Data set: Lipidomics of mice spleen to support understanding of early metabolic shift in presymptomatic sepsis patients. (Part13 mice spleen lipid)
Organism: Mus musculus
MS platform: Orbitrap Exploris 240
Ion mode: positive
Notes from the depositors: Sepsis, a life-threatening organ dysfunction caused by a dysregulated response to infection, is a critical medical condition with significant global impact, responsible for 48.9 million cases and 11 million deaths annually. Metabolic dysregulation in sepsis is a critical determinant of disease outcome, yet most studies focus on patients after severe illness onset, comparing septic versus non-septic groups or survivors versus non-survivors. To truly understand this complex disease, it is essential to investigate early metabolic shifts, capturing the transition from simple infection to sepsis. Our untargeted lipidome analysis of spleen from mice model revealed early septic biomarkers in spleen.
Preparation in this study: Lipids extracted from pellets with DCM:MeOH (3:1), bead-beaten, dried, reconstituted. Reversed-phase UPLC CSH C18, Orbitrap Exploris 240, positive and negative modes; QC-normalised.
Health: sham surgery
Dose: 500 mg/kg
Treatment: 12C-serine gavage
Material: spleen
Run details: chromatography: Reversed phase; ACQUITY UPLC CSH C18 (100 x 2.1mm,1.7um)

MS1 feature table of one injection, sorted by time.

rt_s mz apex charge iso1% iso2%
845 1480.241 1.4e6 1 75 -
845 1190.380 7.9e5 - - -
845 1026.284 7.6e5 1 80 -
845 878.700 6.8e5 - - -
845 963.253 5.4e5 1 91 -
845 665.461 4.8e5 - - -
845 300.145 4.5e5 - - -
845 1155.183 8.6e5 - - -
845 1359.259 5.7e5 1 63 -
845 1428.237 5.4e5 - - -
845 1444.376 5.3e5 - - -
845 926.269 5.3e5 - - -
845 684.203 5.2e5 - - -
845 1463.210 4.8e5 - - -
845 685.204 4.0e5 - - -
846 1299.345 1.1e6 1 63 32
846 1140.212 1.1e6 - - -
846 852.684 4.6e5 - - -
847 1158.289 5.3e6 1 114 -
847 1251.226 3.1e6 1 119 68
847 1250.225 2.3e6 - - -
847 1137.172 1.9e6 1 83 72
847 1141.212 1.6e6 - - -
847 1142.263 1.4e6 1 112 -
847 1100.218 1.1e6 1 102 74
847 1296.356 1.1e6 - - -
847 1010.252 9.4e5 1 93 77
847 634.613 6.6e5 - - -
847 1157.268 5.5e5 - - -
847 1306.292 5.3e5 - - -
847 1348.153 5.0e5 - - -
847 1432.329 5.0e5 1 75 -
847 1353.242 4.6e5 - - -
847 537.535 4.2e5 - - -
847 1190.310 5.0e6 1 105 108
847 1262.357 2.5e6 1 126 -
847 983.253 1.8e6 1 81 61
847 1354.254 1.7e6 1 127 -
847 982.252 1.6e6 - - -
847 1156.183 9.7e5 1 91 51
847 1228.221 8.1e5 - - -
847 288.922 7.8e5 - - -
847 723.532 7.7e5 - - -
847 554.176 5.5e5 - - -
847 1460.208 4.7e5 1 96 -
848 1025.341 1.7e6 1 101 59
848 1024.341 1.7e6 - - -
848 1052.373 1.4e6 1 84 88
848 1151.317 1.0e6 1 49 -
848 1038.356 8.1e5 1 74 -
848 1421.272 7.4e5 - - -
848 1349.153 7.1e5 - - -
848 778.231 5.2e5 - - -
848 1351.155 4.3e5 - - -
848 1231.219 4.3e5 - - -
849 738.549 2.8e6 - - -
849 1477.243 1.9e6 - - -
849 681.484 1.3e6 - - -
849 1347.154 5.5e5 - - -
849 1373.267 4.5e5 1 97 -
849 1206.230 5.8e6 - - -
849 1218.256 5.2e6 1 105 110
849 798.682 2.4e6 1 45 -
849 1202.226 2.1e6 1 104 -
849 820.664 1.2e6 - - -
849 1146.331 1.2e6 - - -
849 1310.298 1.1e6 1 68 -
849 1161.187 1.0e6 - - -
849 1328.307 9.8e5 - - -
849 1182.415 9.0e5 1 113 -
849 1294.288 8.3e5 - - -
849 548.504 7.8e5 - - -
849 1069.133 7.1e5 - - -
849 1255.333 6.9e5 - - -
849 690.604 5.4e5 - - -
850 888.303 4.0e6 1 86 73
850 663.454 3.9e6 - - -
850 1272.260 3.3e6 - - -
850 770.258 2.5e6 - - -
850 680.582 2.0e6 1 50 -
850 772.259 1.9e6 1 41 -
850 685.538 8.2e5 - - -
850 1288.187 5.0e5 - - -
850 463.130 4.4e5 - - -
851 1281.367 5.9e6 - - -
851 1284.365 2.4e6 - - -
851 1253.331 9.1e5 - - -
851 1118.362 8.5e5 - - -
851 758.258 3.6e6 1 61 52
851 1267.345 1.7e6 1 70 -
851 1140.732 1.6e6 - - -
851 1343.335 1.2e6 - - -
851 1444.376 1.2e6 1 110 -
851 1193.256 9.8e5 - - -
851 1448.379 9.7e5 - - -
852 1265.330 2.2e6 - - -
852 429.088 1.6e6 - - -
852 324.097 1.5e6 2 63 -
853 1296.523 5.5e6 1 82 49
853 1259.329 4.3e6 1 60 85
853 203.086 3.9e6 - - -
853 355.070 3.6e6 - - -
853 1296.101 3.5e6 1 85 -
853 1335.393 3.5e6 - - -
853 359.028 3.1e6 - - -
853 1297.621 2.4e6 - - -
853 1294.107 2.4e6 2 96 -
853 268.978 2.2e6 - - -
853 1263.328 2.2e6 - - -
853 323.597 1.8e6 - - -
853 285.010 1.8e6 - - -
853 324.346 1.6e6 - - -
853 324.335 1.4e6 - - -
853 356.069 8.9e5 - - -
853 482.404 8.6e5 - - -
853 1321.380 4.0e6 - - -
853 299.062 2.9e6 - - -
853 1279.342 2.2e6 - - -
853 323.847 1.8e6 - - -
853 1000.293 1.5e6 - - -
853 445.121 1.3e6 - - -
853 223.064 1.2e6 - - -
853 324.585 9.0e5 - - -
854 1414.376 2.1e6 - - -
854 1310.380 1.2e6 - - -
854 1282.368 5.8e6 1 69 -
854 1357.314 3.4e6 - - -
854 1356.322 2.4e6 - - -
854 837.681 1.8e6 - - -
854 1285.363 1.7e6 - - -
854 1361.308 1.6e6 - - -
854 1447.375 1.3e6 - - -
854 1445.377 1.2e6 - - -
854 1191.254 1.0e6 - - -
854 1204.373 9.1e5 - - -
854 1416.373 8.2e5 - - -
854 1206.368 7.9e5 - - -
855 1280.367 4.6e6 - - -
855 1160.347 3.5e6 1 104 -
855 1150.313 1.9e6 1 68 -
855 1146.335 1.3e6 - - -
855 1412.380 1.3e6 - - -
855 1255.331 7.1e5 - - -
855 1401.245 7.0e5 1 105 -
856 597.545 1.3e6 - - -
856 687.515 1.3e6 1 44 -
856 681.496 8.7e5 - - -
856 1042.336 8.2e5 1 89 -
856 341.305 8.0e5 - - -
856 313.274 6.9e5 - - -
856 982.258 4.7e5 - - -
856 1273.256 1.5e6 - - -
856 1308.300 1.2e6 1 109 -
856 722.528 8.6e5 - - -
856 750.408 7.2e5 - - -
857 778.589 3.3e6 1 59 23
857 1086.306 2.2e6 1 43 -
857 1085.308 1.8e6 - - -
857 1144.271 1.6e6 - - -
857 1328.316 1.6e6 - - -
857 1084.305 1.5e6 - - -
857 1098.322 1.3e6 - - -
857 1341.335 9.3e5 1 129 -
857 894.694 8.9e5 - - -
857 1448.380 8.5e5 - - -
857 777.233 6.7e5 - - -
857 1313.299 6.6e5 - - -
857 925.271 5.8e5 - - -
857 1330.319 5.1e5 - - -
857 984.251 4.5e5 - - -
858 1112.339 3.7e6 1 100 -
858 1145.274 1.9e6 - - -
858 1158.289 1.4e6 - - -
858 1123.241 1.3e6 1 45 -
858 640.587 1.2e6 1 53 -
858 1161.282 1.1e6 1 66 -
858 1288.272 8.3e5 - - -
858 1147.266 8.2e5 - - -
858 850.251 7.0e5 - - -
858 1103.325 6.4e5 - - -
858 372.102 5.0e5 - - -
858 1143.262 4.6e5 - - -
858 1157.395 6.1e6 1 77 59
858 1156.394 4.6e6 - - -
858 1116.514 4.0e6 - - -
858 1116.481 4.0e6 - - -
858 1115.482 3.4e6 - - -
858 1115.194 3.2e6 3 125 -
858 1155.382 2.6e6 - - -
858 355.070 2.4e6 - - -
858 1037.268 2.4e6 1 73 80
858 1099.327 2.3e6 1 97 78
858 299.062 2.1e6 - - -
858 1141.367 1.7e6 - - -
858 645.543 1.3e6 - - -
858 1116.558 1.3e6 - - -
858 721.595 1.1e6 1 43 -
858 716.640 1.1e6 - - -
858 1115.149 1.0e6 - - -
858 360.028 1.0e6 - - -
